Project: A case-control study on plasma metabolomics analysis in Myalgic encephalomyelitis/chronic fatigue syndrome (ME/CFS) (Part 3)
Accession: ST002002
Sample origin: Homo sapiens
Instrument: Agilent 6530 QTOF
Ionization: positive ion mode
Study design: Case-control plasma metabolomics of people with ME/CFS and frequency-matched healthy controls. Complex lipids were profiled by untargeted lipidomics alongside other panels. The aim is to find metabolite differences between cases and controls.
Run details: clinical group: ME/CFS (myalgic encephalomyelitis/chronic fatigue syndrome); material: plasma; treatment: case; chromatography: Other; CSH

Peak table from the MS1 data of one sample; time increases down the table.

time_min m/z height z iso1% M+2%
6.72 938.551 6.8e3 1 70 102
6.72 775.658 5.1e3 1 67 -
6.72 606.974 3.0e3 1 43 -
6.72 919.637 4.1e3 1 76 -
6.72 752.568 3.9e3 - - -
6.72 998.505 3.5e3 - - -
6.72 1315.489 3.1e3 - - -
6.72 760.596 3.0e3 - - -
6.72 996.513 2.8e3 - - -
6.72 246.241 2.5e3 - - -
6.73 780.597 3.9e3 - - -
6.73 972.731 2.9e3 - - -
6.73 551.636 2.8e3 - - -
6.73 953.579 2.6e3 - - -
6.73 1317.494 2.5e3 1 71 -
6.74 730.575 5.4e3 1 47 -
6.75 894.628 5.5e3 1 69 37
6.75 951.578 4.0e3 - - -
6.75 464.374 3.6e3 1 43 -
6.76 205.189 4.4e3 - - -
6.76 620.590 2.4e3 - - -
6.77 634.601 4.8e3 - - -
6.77 786.607 3.9e3 - - -
6.77 1626.357 3.8e3 1 108 54
6.77 533.905 3.4e3 - - -
6.77 869.611 3.0e3 1 61 -
6.77 781.596 2.8e3 - - -
6.77 760.586 2.7e3 1 63 -
6.77 136.069 2.5e3 - - -
6.77 893.624 8.3e3 - - -
6.77 826.667 7.9e3 1 57 -
6.77 475.413 7.6e3 1 44 -
6.77 800.658 6.8e3 - - -
6.77 1600.338 6.1e3 1 112 69
6.77 811.653 4.9e3 1 74 -
6.77 664.465 2.6e3 - - -
6.77 368.270 2.5e3 - - -
6.77 1316.494 2.3e3 - - -
6.78 238.209 3.1e3 - - -
6.78 951.593 3.0e3 1 83 -
6.78 178.122 2.8e3 - - -
6.78 136.075 2.7e3 - - -
6.78 162.115 2.5e3 - - -
6.79 590.548 9.7e3 1 41 -
6.79 1574.323 3.4e3 1 113 64
6.79 352.250 3.4e3 - - -
6.79 531.477 2.9e3 - - -
6.80 604.566 1.0e4 1 52 -
6.80 867.614 6.4e3 1 57 -
6.80 791.653 6.0e3 - - -
6.80 239.152 3.9e3 - - -
6.80 385.332 3.6e3 - - -
6.80 927.566 3.4e3 - - -
6.80 419.345 2.9e3 - - -
6.80 1289.479 2.8e3 1 89 95
6.80 553.457 2.8e3 - - -
6.80 219.202 2.7e3 - - -
6.80 592.948 2.4e3 - - -
6.81 267.254 4.6e3 - - -
6.81 925.568 3.2e3 - - -
6.82 852.671 5.9e3 1 42 22
6.82 206.091 3.3e3 - - -
6.82 390.280 2.8e3 - - -
6.82 523.881 3.9e3 - - -
6.82 134.098 2.4e3 - - -
6.83 912.533 4.8e3 1 48 100
6.83 839.693 4.8e3 - - -
6.83 970.496 2.7e3 - - -
6.84 761.219 5.5e3 - - -
6.85 817.659 6.5e3 - - -
6.85 851.650 4.3e3 - - -
6.85 165.116 3.8e3 - - -
6.85 548.922 2.9e3 - - -
6.85 219.204 2.9e3 - - -
6.86 656.616 6.1e3 1 46 -
6.86 840.698 3.2e3 - - -
6.86 145.179 2.4e3 - - -
6.87 670.631 8.5e3 1 52 21
6.87 230.139 4.2e3 - - -
6.87 551.507 3.6e3 - - -
6.87 941.544 3.2e3 - - -
6.87 628.577 2.9e3 - - -
6.87 762.216 2.7e3 1 51 -
6.88 413.265 4.5e3 - - -
6.88 200.076 4.0e3 - - -
6.88 642.600 2.8e3 - - -
6.88 853.688 2.6e3 - - -
6.88 920.639 2.6e3 - - -
6.88 252.228 2.3e3 - - -
6.89 586.538 5.3e3 - - -
6.89 200.072 3.3e3 - - -
6.89 591.493 2.4e3 - - -
6.90 938.549 6.5e3 1 70 87
6.90 614.557 4.8e3 - - -
6.90 551.927 3.0e3 - - -
6.91 698.654 5.1e3 - - -
6.91 258.100 4.4e3 - - -
6.91 577.518 8.5e3 1 48 -
6.92 668.617 9.3e3 1 34 -
6.92 617.511 8.1e3 1 57 -
6.92 669.618 3.6e3 - - -
6.92 254.243 3.5e3 - - -
6.93 654.601 7.0e3 1 48 -
6.93 852.683 3.5e3 - - -
6.93 592.952 2.3e3 - - -
6.95 548.927 2.6e3 - - -
6.96 603.536 5.5e3 - - -
6.96 681.621 3.0e3 - - -
6.96 239.151 3.0e3 - - -
6.96 826.678 2.8e3 - - -
6.96 724.677 4.2e3 - - -
6.96 269.248 2.8e3 - - -
6.97 480.394 3.9e3 - - -
6.97 597.597 2.8e3 - - -
6.99 643.526 9.8e3 1 50 16
6.99 709.653 9.7e3 1 36 -
6.99 596.595 8.9e3 1 51 -
6.99 680.616 7.7e3 - - -
6.99 205.188 3.8e3 - - -
6.99 817.696 3.1e3 - - -
6.99 667.601 2.8e3 - - -
7.00 242.225 6.5e3 - - -
7.00 832.662 5.6e3 1 64 -
7.00 792.671 3.4e3 - - -
7.00 659.504 3.0e3 - - -
7.00 381.287 2.9e3 - - -
7.00 238.213 2.8e3 - - -
7.01 789.681 1.1e4 - - -
7.01 694.633 7.9e3 1 64 -
7.01 681.631 4.6e3 - - -
7.01 576.569 3.3e3 - - -
7.01 604.544 2.4e3 - - -
7.01 791.667 2.3e3 - - -
7.01 267.255 5.8e3 - - -
7.01 464.375 3.7e3 - - -
7.02 594.581 5.9e3 - - -
7.02 833.659 4.0e3 - - -
7.02 352.246 3.1e3 - - -
7.02 166.101 2.7e3 - - -
7.03 214.090 2.6e3 - - -
7.04 806.647 7.7e3 1 59 30
7.04 426.201 5.7e3 - - -
7.04 206.091 3.0e3 - - -
7.04 252.225 2.5e3 - - -
7.05 790.683 7.2e3 1 40 -
7.05 300.149 6.0e3 - - -
7.05 228.105 4.2e3 - - -
7.05 595.584 3.1e3 - - -
7.05 668.603 2.3e3 - - -
7.06 178.120 3.6e3 - - -
7.06 283.263 3.2e3 - - -
7.06 281.166 2.6e3 - - -
7.07 664.597 2.4e3 - - -
7.08 219.206 3.0e3 - - -
7.08 551.624 2.3e3 - - -
7.09 628.560 6.0e3 - - -
7.10 300.143 6.1e3 - - -
7.10 698.628 5.6e3 1 41 -
7.10 712.639 4.0e3 1 47 -
7.10 138.124 3.7e3 - - -
7.10 647.618 2.8e3 - - -
7.10 655.566 2.3e3 - - -
7.10 529.460 2.3e3 - - -
7.11 908.640 2.9e3 - - -
7.11 902.702 2.7e3 1 73 35
7.11 621.597 2.4e3 - - -
7.11 136.065 2.3e3 - - -
7.11 881.625 3.4e3 1 74 -
7.11 939.576 2.4e3 - - -
7.12 646.612 5.6e3 - - -
7.12 907.641 4.0e3 1 56 -
7.12 930.544 2.7e3 - - -
7.13 823.665 8.9e3 1 56 24
7.13 926.547 7.8e3 1 57 83
7.13 166.106 3.0e3 - - -
7.13 602.579 2.4e3 1 57 -
7.13 986.503 2.3e3 - - -
7.14 620.597 5.8e3 - - -
7.14 878.687 2.8e3 - - -
7.14 381.288 2.6e3 - - -
7.14 436.336 2.5e3 - - -
7.14 390.280 2.4e3 - - -
7.15 804.693 5.7e3 - - -
7.15 865.654 5.7e3 1 54 -
7.15 199.170 3.0e3 - - -
7.15 480.396 3.0e3 - - -
7.15 877.686 2.5e3 - - -
7.15 852.674 2.5e3 - - -
7.15 368.425 2.3e3 - - -
7.16 135.084 7.0e3 - - -
7.16 300.149 5.2e3 - - -
7.16 592.951 2.5e3 - - -
7.16 520.883 2.3e3 - - -
7.17 242.227 3.6e3 - - -
7.17 876.681 3.1e3 - - -
7.18 1221.344 4.4e3 1 89 73
7.18 258.098 3.1e3 - - -
7.18 454.232 2.6e3 - - -
7.19 1220.336 2.9e3 - - -
7.19 393.291 2.5e3 - - -
